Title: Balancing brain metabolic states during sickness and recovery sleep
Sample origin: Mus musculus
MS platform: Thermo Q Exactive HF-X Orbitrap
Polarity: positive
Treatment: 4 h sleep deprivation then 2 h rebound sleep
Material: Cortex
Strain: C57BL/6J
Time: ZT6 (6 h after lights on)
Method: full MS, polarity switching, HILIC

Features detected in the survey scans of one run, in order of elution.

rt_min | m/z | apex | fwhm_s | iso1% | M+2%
9.45 | 212.070 | 5.2e5 | 7 | - | -
9.45 | 271.103 | 4.4e5 | 13 | - | -
9.45 | 252.073 | 3.8e5 | 6 | - | -
9.47 | 306.058 | 5.8e6 | 7 | 8 | -
9.47 | 118.079 | 3.0e6 | 38 | 12 | -
9.47 | 384.114 | 2.9e6 | 9 | 15 | -
9.47 | 248.053 | 6.0e5 | 6 | - | -
9.47 | 213.095 | 5.8e5 | 75 | - | -
9.47 | 272.980 | 4.5e5 | 9 | - | -
9.47 | 355.284 | 4.5e5 | 90 | - | -
9.47 | 384.035 | 4.0e5 | 6 | - | -
9.47 | 313.175 | 3.0e5 | 7 | - | -
9.47 | 131.118 | 3.0e5 | 70 | - | -
9.47 | 172.097 | 3.0e5 | 84 | - | -
9.47 | 251.047 | 2.7e5 | 8 | - | -
9.49 | 278.063 | 1.4e6 | 7 | - | -
9.49 | 164.092 | 1.0e6 | 7 | - | -
9.49 | 212.089 | 6.7e5 | 13 | - | -
9.49 | 335.063 | 5.7e5 | 9 | - | -
9.49 | 367.016 | 4.8e5 | 6 | - | -
9.51 | 345.034 | 3.1e6 | 6 | - | -
9.51 | 195.003 | 2.7e6 | 9 | - | -
9.51 | 140.011 | 2.0e6 | 9 | - | -
9.51 | 190.047 | 1.8e6 | 8 | - | -
9.51 | 231.097 | 1.5e6 | 11 | - | -
9.51 | 249.063 | 1.3e6 | 12 | 17 | -
9.51 | 302.063 | 8.2e5 | 8 | - | -
9.51 | 405.001 | 6.8e5 | 7 | - | -
9.51 | 353.020 | 6.6e5 | 7 | - | -
9.51 | 458.080 | 6.2e5 | 8 | - | -
9.51 | 284.053 | 6.2e5 | 9 | - | -
9.51 | 356.087 | 5.2e5 | 8 | - | -
9.51 | 482.197 | 4.6e5 | 8 | - | -
9.51 | 276.084 | 4.2e5 | 7 | - | -
9.51 | 320.074 | 2.7e5 | 6 | - | -
9.51 | 416.053 | 2.6e5 | 8 | - | -
9.51 | 430.086 | 2.6e5 | 11 | - | -
9.51 | 350.969 | 2.5e5 | 6 | - | -
9.53 | 250.998 | 1.8e6 | 8 | - | -
9.53 | 176.961 | 7.6e5 | 11 | - | -
9.53 | 258.984 | 4.2e5 | 8 | - | -
9.53 | 519.038 | 3.6e5 | 7 | - | -
9.53 | 426.983 | 2.7e5 | 4 | - | -
9.55 | 97.028 | 1.9e6 | 6 | - | -
9.55 | 497.056 | 1.5e6 | 7 | 16 | -
9.55 | 113.071 | 1.4e6 | 8 | - | -
9.55 | 106.086 | 7.8e5 | 15 | - | -
9.55 | 348.984 | 4.9e5 | 7 | - | -
9.55 | 177.100 | 2.9e5 | 6 | - | -
9.55 | 113.060 | 2.7e5 | 57 | - | -
9.55 | 232.037 | 2.7e5 | 8 | - | -
9.57 | 245.061 | 5.5e6 | 8 | 3 | -
9.57 | 194.085 | 5.1e6 | 10 | - | -
9.57 | 122.081 | 2.9e6 | 19 | - | -
9.57 | 205.082 | 1.3e6 | 8 | - | -
9.57 | 112.050 | 9.7e5 | 8 | - | -
9.57 | 649.078 | 9.7e5 | 6 | 23 | -
9.57 | 245.562 | 7.9e5 | 8 | 19 | -
9.57 | 378.071 | 7.9e5 | 9 | - | -
9.57 | 511.096 | 5.0e5 | 9 | - | -
9.57 | 263.087 | 4.9e5 | 8 | - | -
9.57 | 114.055 | 4.8e5 | 12 | - | -
9.57 | 264.039 | 3.9e5 | 8 | - | -
9.57 | 671.060 | 3.6e5 | 4 | - | -
9.57 | 501.006 | 3.6e5 | 10 | - | -
9.57 | 360.060 | 3.0e5 | 8 | - | -
9.57 | 70.065 | 2.8e5 | 8 | - | -
9.57 | 263.050 | 2.7e5 | 18 | - | -
9.59 | 84.044 | 2.4e6 | 5 | - | -
9.59 | 347.025 | 1.2e6 | 9 | 13 | -
9.59 | 212.089 | 7.5e5 | 27 | - | -
9.59 | 345.071 | 7.5e5 | 18 | - | -
9.59 | 360.149 | 6.5e5 | 12 | - | -
9.59 | 342.069 | 6.4e5 | 9 | - | -
9.59 | 813.149 | 2.8e5 | 4 | - | -
9.59 | 403.020 | 2.7e5 | 8 | - | -
9.60 | 336.140 | 1.4e6 | 9 | 16 | -
9.60 | 212.118 | 4.2e5 | 8 | - | -
9.62 | 176.971 | 3.1e6 | 21 | - | -
9.62 | 218.113 | 7.2e5 | 10 | - | -
9.62 | 198.953 | 3.6e5 | 19 | - | -
9.64 | 124.097 | 2.4e6 | 154 | - | -
9.64 | 164.085 | 8.5e5 | 30 | - | -
9.64 | 234.077 | 5.4e5 | 26 | - | -
9.64 | 241.121 | 4.6e5 | 5 | - | -
9.64 | 156.062 | 3.3e5 | 8 | - | -
9.64 | 170.092 | 3.2e5 | 33 | - | -
9.66 | 255.064 | 1.4e6 | 9 | - | -
9.66 | 173.081 | 1.0e6 | 124 | - | -
9.66 | 582.060 | 9.5e5 | 9 | - | -
9.66 | 93.045 | 4.0e5 | 10 | - | -
9.66 | 452.217 | 3.3e5 | 9 | - | -
9.66 | 179.129 | 3.2e5 | 9 | - | -
9.66 | 151.112 | 3.1e5 | 66 | - | -
9.66 | 446.119 | 3.1e5 | 93 | - | -
9.68 | 121.068 | 3.8e6 | 8 | - | -
9.68 | 224.103 | 2.3e6 | 8 | 9 | -
9.68 | 171.005 | 2.0e6 | 8 | - | -
9.68 | 191.066 | 1.5e6 | 9 | - | -
9.68 | 188.032 | 9.6e5 | 8 | - | -
9.68 | 242.126 | 9.5e5 | 8 | - | -
9.68 | 260.053 | 7.7e5 | 7 | - | -
9.68 | 95.060 | 6.2e5 | 11 | - | -
9.68 | 192.987 | 4.8e5 | 7 | - | -
9.68 | 219.174 | 4.3e5 | 88 | - | -
9.68 | 176.066 | 3.9e5 | 8 | - | -
9.70 | 223.119 | 4.9e6 | 8 | 10 | -
9.70 | 185.077 | 3.8e6 | 17 | - | -
9.70 | 128.107 | 3.3e6 | 69 | - | -
9.70 | 125.071 | 1.7e6 | 91 | - | -
9.70 | 112.555 | 1.3e6 | 9 | - | -
9.70 | 262.103 | 1.0e6 | 19 | - | -
9.70 | 338.341 | 8.5e5 | 37 | 27 | -
9.70 | 630.070 | 7.2e5 | 7 | 21 | -
9.70 | 212.069 | 5.2e5 | 12 | - | -
9.70 | 121.570 | 5.1e5 | 6 | - | -
9.70 | 270.100 | 3.9e5 | 8 | - | -
9.70 | 248.982 | 3.1e5 | 7 | - | -
9.70 | 263.111 | 2.9e5 | 9 | - | -
9.70 | 238.092 | 2.8e5 | 7 | - | -
9.72 | 608.088 | 4.2e6 | 8 | 24 | 6
9.72 | 204.087 | 2.4e6 | 9 | 10 | -
9.72 | 138.055 | 2.1e6 | 8 | 7 | -
9.72 | 186.076 | 1.4e6 | 8 | - | -
9.72 | 212.120 | 6.2e5 | 20 | - | -
9.72 | 157.074 | 5.6e5 | 10 | - | -
9.72 | 625.114 | 4.7e5 | 8 | - | -
9.72 | 166.071 | 4.5e5 | 8 | - | -
9.72 | 156.093 | 4.4e5 | 7 | - | -
9.72 | 848.210 | 3.9e5 | 6 | - | -
9.72 | 96.044 | 3.8e5 | 12 | - | -
9.74 | 277.139 | 4.4e6 | 9 | 12 | -
9.74 | 144.065 | 8.6e5 | 11 | - | -
9.74 | 168.102 | 5.0e5 | 14 | - | -
9.74 | 405.009 | 4.4e5 | 8 | - | -
9.74 | 131.034 | 3.8e5 | 8 | - | -
9.74 | 156.080 | 3.7e5 | 15 | - | -
9.74 | 184.054 | 3.6e5 | 6 | - | -
9.74 | 241.135 | 3.5e5 | 10 | - | -
9.74 | 213.040 | 3.2e5 | 8 | - | -
9.74 | 168.065 | 3.1e5 | 10 | - | -
9.74 | 426.991 | 2.6e5 | 7 | - | -
9.74 | 483.045 | 2.5e5 | 4 | - | -
9.75 | 423.078 | 2.2e6 | 6 | 11 | -
9.75 | 136.062 | 1.7e6 | 9 | - | -
9.75 | 290.020 | 1.4e6 | 8 | - | -
9.75 | 151.075 | 8.0e5 | 17 | - | -
9.75 | 234.025 | 5.8e5 | 8 | - | -
9.75 | 207.124 | 5.8e5 | 60 | - | -
9.75 | 126.055 | 4.3e5 | 16 | - | -
9.75 | 819.124 | 4.0e5 | 7 | - | -
9.75 | 248.042 | 3.7e5 | 10 | - | -
9.75 | 216.014 | 3.2e5 | 8 | - | -
9.75 | 165.113 | 3.1e5 | 72 | - | -
9.75 | 616.044 | 2.8e5 | 4 | - | -
9.75 | 248.048 | 2.4e5 | 6 | - | -
9.77 | 194.085 | 5.7e6 | 61 | - | -
9.77 | 122.081 | 3.4e6 | 17 | - | -
9.77 | 190.107 | 1.4e6 | 320 | - | -
9.77 | 423.130 | 6.8e5 | 8 | - | -
9.77 | 148.072 | 5.9e5 | 8 | - | -
9.77 | 239.031 | 4.0e5 | 8 | - | -
9.77 | 198.076 | 3.2e5 | 9 | - | -
9.79 | 148.060 | 3.4e6 | 13 | - | -
9.79 | 239.139 | 3.1e6 | 98 | - | -
9.79 | 639.072 | 2.2e6 | 7 | 17 | -
9.79 | 324.059 | 1.3e6 | 10 | - | -
9.79 | 215.102 | 1.1e6 | 9 | - | -
9.79 | 88.112 | 1.0e6 | 109 | - | -
9.79 | 615.154 | 8.7e5 | 9 | 22 | -
9.79 | 241.049 | 5.7e5 | 9 | - | -
9.79 | 639.124 | 5.5e5 | 12 | - | -
9.81 | 855.065 | 3.6e6 | 7 | 20 | 6
9.81 | 135.102 | 2.7e6 | 13 | - | -
9.81 | 450.018 | 1.9e6 | 8 | 10 | -
9.81 | 506.014 | 1.3e6 | 8 | - | -
9.81 | 384.150 | 1.1e6 | 8 | 16 | -
9.81 | 282.118 | 6.0e5 | 10 | - | -
9.81 | 560.090 | 5.2e5 | 5 | - | -
9.81 | 604.000 | 4.1e5 | 7 | - | -
9.81 | 465.992 | 2.8e5 | 8 | - | -
9.81 | 488.003 | 2.6e5 | 9 | - | -
9.81 | 897.021 | 2.4e5 | 5 | - | -
9.83 | 235.092 | 8.4e5 | 10 | - | -
9.83 | 177.055 | 8.2e5 | 79 | - | -
9.83 | 107.007 | 6.8e5 | 9 | - | -
9.83 | 107.009 | 5.5e5 | 9 | - | -
9.85 | 136.062 | 2.6e6 | 12 | 5 | -
9.85 | 776.083 | 1.3e6 | 6 | 24 | -
9.85 | 175.083 | 1.1e6 | 9 | - | -
9.85 | 353.062 | 1.0e6 | 7 | - | -
9.85 | 611.011 | 5.3e5 | 6 | - | -
9.85 | 697.101 | 3.8e5 | 5 | - | -
9.87 | 428.050 | 3.8e5 | 8 | - | -
9.87 | 231.026 | 3.0e5 | 8 | - | -
9.87 | 371.036 | 3.0e5 | 8 | - | -
9.87 | 591.037 | 2.8e5 | 5 | - | -
9.87 | 427.963 | 2.7e5 | 9 | - | -
9.87 | 745.019 | 2.6e5 | 5 | - | -
9.89 | 490.073 | 5.3e6 | 7 | 12 | 3
9.89 | 250.093 | 1.7e6 | 8 | 10 | -
9.89 | 710.074 | 1.6e6 | 6 | 18 | -
9.89 | 220.004 | 1.3e6 | 7 | - | -
9.89 | 298.096 | 7.8e5 | 10 | - | -
9.89 | 631.092 | 6.9e5 | 6 | - | -
9.89 | 851.093 | 5.9e5 | 5 | - | -
9.89 | 180.087 | 4.3e5 | 8 | - | -
9.89 | 142.030 | 4.2e5 | 15 | - | -
9.89 | 215.094 | 3.0e5 | 57 | - | -
9.89 | 200.076 | 2.5e5 | 9 | - | -
9.90 | 343.012 | 9.4e5 | 6 | - | -
9.90 | 212.101 | 8.4e5 | 78 | - | -
9.90 | 466.020 | 7.5e5 | 5 | - | -
9.90 | 142.039 | 5.4e5 | 12 | - | -
9.90 | 265.177 | 5.3e5 | 53 | - | -
9.90 | 271.105 | 5.1e5 | 9 | - | -
9.90 | 186.078 | 2.5e5 | 15 | - | -
9.92 | 424.064 | 5.3e6 | 8 | 8 | -
9.92 | 565.083 | 1.5e6 | 6 | - | -
9.92 | 353.114 | 1.2e6 | 8 | - | -
9.92 | 214.099 | 6.7e5 | 135 | - | -
9.92 | 212.121 | 5.6e5 | 14 | - | -
9.92 | 706.102 | 5.1e5 | 5 | - | -
9.92 | 278.124 | 4.3e5 | 9 | - | -
9.92 | 143.023 | 3.2e5 | 10 | - | -
9.92 | 600.028 | 2.8e5 | 8 | - | -
9.92 | 446.046 | 2.4e5 | 4 | - | -
9.94 | 247.129 | 1.5e6 | 8 | 13 | -
9.94 | 589.029 | 8.6e5 | 6 | - | -
9.94 | 305.027 | 8.2e5 | 9 | - | -
9.94 | 422.978 | 7.7e5 | 6 | - | -
9.94 | 299.970 | 4.1e5 | 7 | - | -
9.94 | 221.077 | 3.7e5 | 17 | - | -
9.94 | 663.060 | 3.4e5 | 4 | - | -
9.96 | 147.076 | 4.9e6 | 11 | - | -
9.96 | 459.009 | 6.0e5 | 10 | - | -
9.96 | 687.005 | 5.0e5 | 6 | - | -
9.96 | 448.010 | 4.0e5 | 4 | - | -
9.98 | 98.984 | 4.0e6 | 3 | - | -
9.98 | 545.987 | 1.8e6 | 6 | - | -
9.98 | 379.936 | 7.4e5 | 16 | - | -
9.98 | 482.954 | 2.9e5 | 8 | - | -
9.98 | 643.963 | 2.9e5 | 7 | - | -
10.00 | 502.944 | 3.3e6 | 7 | 5 | -
10.00 | 317.990 | 1.4e6 | 15 | - | -
10.00 | 164.008 | 1.3e6 | 16 | - | -
10.00 | 248.088 | 3.9e5 | 11 | - | -
10.00 | 600.921 | 3.1e5 | 6 | - | -
10.00 | 486.984 | 3.1e5 | 7 | - | -
10.00 | 372.045 | 2.9e5 | 13 | - | -
10.00 | 524.926 | 2.8e5 | 8 | - | -
10.02 | 459.902 | 5.2e6 | 10 | 4 | 3
10.02 | 144.982 | 1.2e6 | 212 | - | -
10.02 | 465.078 | 5.2e5 | 8 | - | -
10.02 | 443.942 | 4.6e5 | 10 | - | -
10.02 | 481.884 | 3.9e5 | 11 | - | -
10.02 | 240.003 | 3.8e5 | 8 | - | -
10.04 | 335.073 | 1.2e6 | 8 | - | -
10.04 | 679.801 | 3.4e5 | 9 | - | -
10.05 | 196.961 | 5.8e6 | 7 | - | -
10.05 | 324.059 | 3.9e6 | 8 | 10 | -
10.05 | 135.102 | 2.7e6 | 8 | - | -
10.05 | 140.011 | 2.7e6 | 9 | - | -
10.05 | 338.076 | 2.6e6 | 8 | 7 | -
10.05 | 116.011 | 1.5e6 | 9 | - | -
10.05 | 97.028 | 6.9e5 | 10 | - | -
10.05 | 181.071 | 4.6e5 | 9 | - | -
10.07 | 233.113 | 3.4e6 | 3 | - | -
10.07 | 81.033 | 1.1e6 | 8 | - | -
10.07 | 400.900 | 9.4e5 | 9 | - | -
10.07 | 438.842 | 5.5e5 | 11 | - | -
10.07 | 127.039 | 4.3e5 | 11 | - | -
10.07 | 636.759 | 3.1e5 | 8 | - | -
10.07 | 399.904 | 3.0e5 | 7 | - | -
10.07 | 85.028 | 2.4e5 | 8 | - | -
10.09 | 86.060 | 1.4e6 | 46 | - | -
10.09 | 274.948 | 8.5e5 | 11 | - | -
10.09 | 514.837 | 4.2e5 | 9 | - | -
10.09 | 433.887 | 3.9e5 | 11 | - | -
10.09 | 439.912 | 3.6e5 | 13 | - | -
10.09 | 120.966 | 3.6e5 | 12 | - | -
10.09 | 155.107 | 3.5e5 | 87 | - | -
10.09 | 599.835 | 3.5e5 | 12 | - | -
10.09 | 400.969 | 2.8e5 | 7 | - | -
10.09 | 620.799 | 2.4e5 | 7 | - | -
10.11 | 203.053 | 4.3e6 | 8 | 5 | -
10.11 | 193.998 | 2.8e6 | 10 | - | -
10.11 | 336.894 | 2.1e6 | 12 | 4 | -
10.11 | 244.079 | 7.0e5 | 10 | - | -
10.11 | 383.116 | 5.4e5 | 8 | - | -
10.11 | 494.847 | 4.8e5 | 11 | - | -
10.11 | 654.770 | 3.3e5 | 11 | - | -
10.11 | 99.044 | 2.9e5 | 12 | - | -
10.11 | 353.920 | 2.6e5 | 13 | - | -
10.13 | 256.928 | 1.2e6 | 18 | - | -
10.13 | 216.087 | 1.1e6 | 9 | 10 | -
10.13 | 437.133 | 9.5e5 | 8 | 15 | -
10.13 | 556.793 | 3.2e5 | 11 | - | -
10.13 | 171.005 | 2.5e5 | 10 | - | -
10.15 | 402.056 | 5.8e5 | 8 | - | -
10.15 | 382.959 | 3.2e5 | 8 | - | -
10.15 | 414.883 | 3.0e5 | 13 | - | -
10.15 | 358.876 | 2.7e5 | 15 | - | -
10.15 | 540.833 | 2.6e5 | 11 | - | -
10.15 | 476.827 | 2.4e5 | 10 | - | -
10.17 | 193.998 | 2.7e6 | 4 | - | -
10.17 | 285.121 | 9.4e5 | 15 | 11 | -
10.17 | 278.063 | 5.7e5 | 8 | - | -
10.17 | 263.052 | 2.5e5 | 6 | - | -
10.19 | 109.028 | 2.1e6 | 12 | 6 | -
10.19 | 283.019 | 8.5e5 | 18 | - | -
10.19 | 212.090 | 7.5e5 | 28 | - | -
10.19 | 482.197 | 2.9e5 | 10 | - | -
10.20 | 562.154 | 1.2e6 | 9 | 20 | -
10.20 | 212.089 | 6.3e5 | 23 | - | -
10.20 | 152.055 | 3.4e5 | 9 | - | -
10.22 | 144.102 | 2.8e6 | 9 | 8 | -
10.22 | 132.102 | 2.0e6 | 12 | - | -
10.22 | 84.081 | 4.0e5 | 8 | - | -
10.24 | 118.086 | 6.1e6 | 30 | - | -
10.24 | 324.059 | 5.2e6 | 9 | 10 | -
10.24 | 112.050 | 3.1e6 | 9 | 4 | -
10.24 | 212.119 | 5.7e5 | 9 | - | -
10.24 | 588.086 | 4.6e5 | 8 | - | -
10.24 | 623.031 | 4.5e5 | 9 | - | -
10.24 | 116.107 | 2.5e5 | 14 | - | -
10.26 | 346.041 | 9.1e5 | 8 | 11 | -
10.26 | 469.049 | 3.3e5 | 9 | - | -
10.26 | 88.022 | 3.0e5 | 9 | - | -
10.28 | 223.075 | 4.7e6 | 9 | 7 | 4
10.28 | 268.102 | 1.1e6 | 9 | 10 | -
10.28 | 219.134 | 3.6e5 | 9 | - | -
10.28 | 134.027 | 2.5e5 | 8 | - | -
10.32 | 165.088 | 5.6e6 | 36 | - | -
10.32 | 191.066 | 9.8e5 | 9 | - | -
10.34 | 122.081 | 3.4e6 | 33 | - | -
10.34 | 176.962 | 2.1e6 | 20 | - | -
10.34 | 313.029 | 3.7e5 | 9 | - | -
10.34 | 198.943 | 3.0e5 | 14 | - | -
10.34 | 108.081 | 2.6e5 | 82 | - | -
10.35 | 193.998 | 2.9e6 | 17 | - | -
10.35 | 243.026 | 1.7e6 | 8 | 5 | -
10.35 | 219.005 | 1.1e6 | 8 | - | -
10.35 | 261.037 | 9.6e5 | 9 | - | -
10.35 | 237.016 | 6.6e5 | 8 | - | -
10.35 | 273.037 | 3.9e5 | 12 | - | -
10.37 | 316.904 | 5.9e5 | 26 | - | -
10.37 | 343.040 | 3.0e5 | 8 | - | -
10.39 | 303.047 | 1.1e6 | 8 | 11 | -
10.41 | 132.102 | 2.1e6 | 24 | - | -
10.43 | 118.086 | 6.1e6 | 7 | - | -
10.43 | 135.101 | 2.3e6 | 7 | - | -
10.43 | 125.071 | 1.5e6 | 207 | - | -
10.43 | 589.043 | 9.9e5 | 7 | 15 | -
10.43 | 97.028 | 8.4e5 | 8 | - | -
10.43 | 426.991 | 7.2e5 | 9 | - | -
10.43 | 502.986 | 5.1e5 | 9 | - | -
10.43 | 665.038 | 3.3e5 | 9 | - | -
10.43 | 809.011 | 3.0e5 | 6 | - | -
10.45 | 584.088 | 2.6e6 | 8 | 18 | 4
10.45 | 124.087 | 2.6e6 | 12 | - | -
10.45 | 580.973 | 9.0e5 | 8 | 12 | -
10.47 | 262.050 | 3.7e5 | 27 | - | -
10.49 | 291.129 | 2.9e6 | 8 | 9 | -
10.52 | 529.984 | 1.5e6 | 11 | 11 | -
10.52 | 346.125 | 6.1e5 | 8 | - | -
10.52 | 649.021 | 3.1e5 | 10 | - | -
10.52 | 126.999 | 2.5e5 | 8 | - | -
10.52 | 912.004 | 2.4e5 | 8 | - | -
10.54 | 431.102 | 5.4e6 | 9 | 10 | 9
10.54 | 214.091 | 3.5e6 | 322 | - | -
10.54 | 171.113 | 3.4e6 | 83 | - | -
10.54 | 529.972 | 1.5e6 | 9 | 20 | 12
10.54 | 422.035 | 1.2e6 | 11 | 11 | -
10.54 | 871.060 | 8.4e5 | 8 | 27 | -
10.54 | 427.095 | 8.2e5 | 8 | 14 | -
10.54 | 683.966 | 5.7e5 | 11 | - | -
10.54 | 570.998 | 4.1e5 | 9 | - | -
10.54 | 567.969 | 3.8e5 | 9 | - | -
10.54 | 768.067 | 3.4e5 | 8 | - | -
10.54 | 627.948 | 2.8e5 | 10 | - | -
10.54 | 365.062 | 2.5e5 | 10 | - | -
10.56 | 152.057 | 5.5e6 | 9 | 5 | -
10.56 | 727.122 | 6.4e5 | 8 | 30 | -
10.56 | 212.071 | 5.6e5 | 18 | - | -
10.56 | 442.042 | 4.2e5 | 9 | - | -
10.58 | 212.102 | 5.7e5 | 10 | - | -
10.60 | 193.998 | 3.4e6 | 11 | - | -
10.60 | 386.047 | 1.4e6 | 10 | 10 | -
10.60 | 540.029 | 9.4e5 | 10 | 14 | -
10.60 | 212.100 | 6.0e5 | 23 | - | -
10.60 | 538.083 | 5.3e5 | 8 | 17 | -
10.60 | 212.121 | 4.4e5 | 29 | - | -
10.66 | 243.074 | 1.5e6 | 10 | 5 | -
10.66 | 242.642 | 1.0e6 | 10 | 31 | -
10.68 | 744.082 | 8.1e5 | 8 | 18 | -
10.68 | 234.077 | 5.0e5 | 36 | - | -
10.68 | 320.109 | 3.2e5 | 8 | - | -
10.69 | 148.060 | 2.8e6 | 9 | - | -
10.69 | 283.019 | 1.9e6 | 7 | 6 | -
